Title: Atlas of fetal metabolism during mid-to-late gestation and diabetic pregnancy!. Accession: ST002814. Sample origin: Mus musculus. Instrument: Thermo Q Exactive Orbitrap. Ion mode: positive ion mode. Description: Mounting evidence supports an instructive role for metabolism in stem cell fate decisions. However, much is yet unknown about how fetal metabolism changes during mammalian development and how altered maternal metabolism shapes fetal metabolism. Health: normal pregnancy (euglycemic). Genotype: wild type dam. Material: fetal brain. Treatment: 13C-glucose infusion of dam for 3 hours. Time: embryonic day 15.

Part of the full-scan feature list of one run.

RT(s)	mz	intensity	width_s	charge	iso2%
984	437.9227	7.6e3	206	-	-
984	403.9357	7.5e3	195	-	-
984	260.9964	6.3e3	167	-	-
984	199.0135	4.2e3	58	-	-
987	337.9392	6.4e3	174	-	-
987	375.9234	5.2e3	76	-	-
987	206.1383	4.4e3	72	-	-
987	220.1319	4.4e3	73	-	-
994	212.0588	6.4e4	35	-	-
994	297.9586	3.3e4	265	-	-
994	274.9926	3.1e4	209	-	-
994	378.8986	1.9e4	209	-	-
994	216.0471	9.9e3	213	-	-
994	331.9425	5.7e3	209	-	-
994	272.2571	5.4e3	31	-	-
994	100.0393	5.2e3	48	-	-
994	218.1096	4.3e3	28	-	-
994	227.1993	3.6e3	31	-	-
997	89.1075	1.3e5	323	-	-
997	198.0002	3.8e4	237	-	-
997	346.9801	3.3e4	195	-	-
997	269.0031	1.2e4	191	-	-
997	256.9821	9.3e3	198	-	-
997	240.0469	9.3e3	223	-	-
997	284.1953	9.2e3	187	-	-
997	143.0697	5.6e3	125	-	-
997	166.0492	4.0e3	17	-	-
1001	250.9930	3.1e4	213	-	-
1001	173.0162	1.7e4	195	-	-
1001	373.9432	1.4e4	192	-	-
1001	202.0677	1.2e4	265	-	-
1001	180.0021	6.7e3	174	-	-
1001	325.9589	5.9e3	142	-	-
1001	123.0068	4.7e3	195	-	-
1001	316.9895	4.6e3	103	-	-
1001	161.0914	4.4e3	31	-	-
1001	298.9582	4.3e3	55	-	-
1001	288.2517	3.8e3	24	-	-
1004	251.9769	2.2e4	223	-	-
1004	545.9962	7.7e3	195	-	-
1004	353.2051	4.4e3	21	-	-
1004	178.9022	4.4e3	48	-	-
1004	379.8977	3.7e3	31	-	-
1008	233.9666	1.7e4	191	-	-
1008	156.0020	7.4e3	170	-	-
1008	304.9353	6.1e3	254	-	-
1008	214.1793	4.4e3	51	-	-
1008	275.9556	3.9e3	42	-	-
1008	172.1092	3.7e3	34	-	-
1011	212.0109	4.4e4	55	-	-
1011	212.1742	3.7e4	59	-	-
1011	290.0332	1.3e4	299	-	-
1011	185.1530	5.0e3	83	-	-
1011	213.1314	4.8e3	65	-	-
1011	197.1528	3.9e3	31	-	-
1015	351.9355	3.5e4	220	-	-
1015	221.0160	1.2e4	298	-	-
1015	128.1066	6.8e3	347	-	-
1015	160.1074	4.8e3	94	-	-
1015	88.0580	4.6e3	20	-	-
1015	215.0152	4.5e3	31	-	-
1015	175.1071	4.5e3	38	-	-
1015	149.0592	4.0e3	20	-	-
1015	240.9969	3.8e3	31	-	-
1018	197.0161	7.5e4	223	-	-
1018	212.1769	4.4e4	94	-	-
1018	274.9426	1.7e4	202	-	-
1018	277.9561	1.2e4	195	-	-
1018	247.9816	9.3e3	209	-	-
1018	223.9789	6.8e3	202	-	-
1018	103.0866	5.2e3	73	-	-
1018	113.0596	5.0e3	89	-	-
1022	143.0390	1.5e5	268	1	-
1022	273.9587	5.2e4	216	-	-
1022	212.1147	1.7e4	38	-	-
1022	212.0723	1.7e4	38	-	-
1022	282.9715	5.1e3	124	-	-
1022	118.0817	4.9e3	90	-	-
1022	314.1778	4.0e3	24	-	-
1022	219.9700	3.8e3	20	-	-
1025	162.0699	1.3e4	240	-	-
1025	190.1431	6.1e3	271	-	-
1025	538.8368	6.1e3	124	-	-
1025	222.9645	5.3e3	21	-	-
1025	112.0756	4.7e3	121	-	-
1028	96.9574	1.1e4	305	-	-
1028	450.0081	6.9e3	156	-	-
1028	161.0495	5.5e3	128	-	-
1028	155.9895	5.3e3	146	-	-
1028	419.8904	5.3e3	97	-	-
1028	194.0975	4.8e3	35	-	-
1028	128.0815	4.4e3	104	-	-
1028	342.1682	4.4e3	83	-	-
1032	102.0129	7.9e3	258	-	-
1032	95.0397	6.1e3	94	-	-
1032	174.1483	4.8e3	28	-	-
1032	331.0005	4.5e3	76	-	-
1032	213.1225	4.3e3	31	-	-
1032	245.1484	3.9e3	21	-	-
1035	205.1175	4.4e3	56	-	-
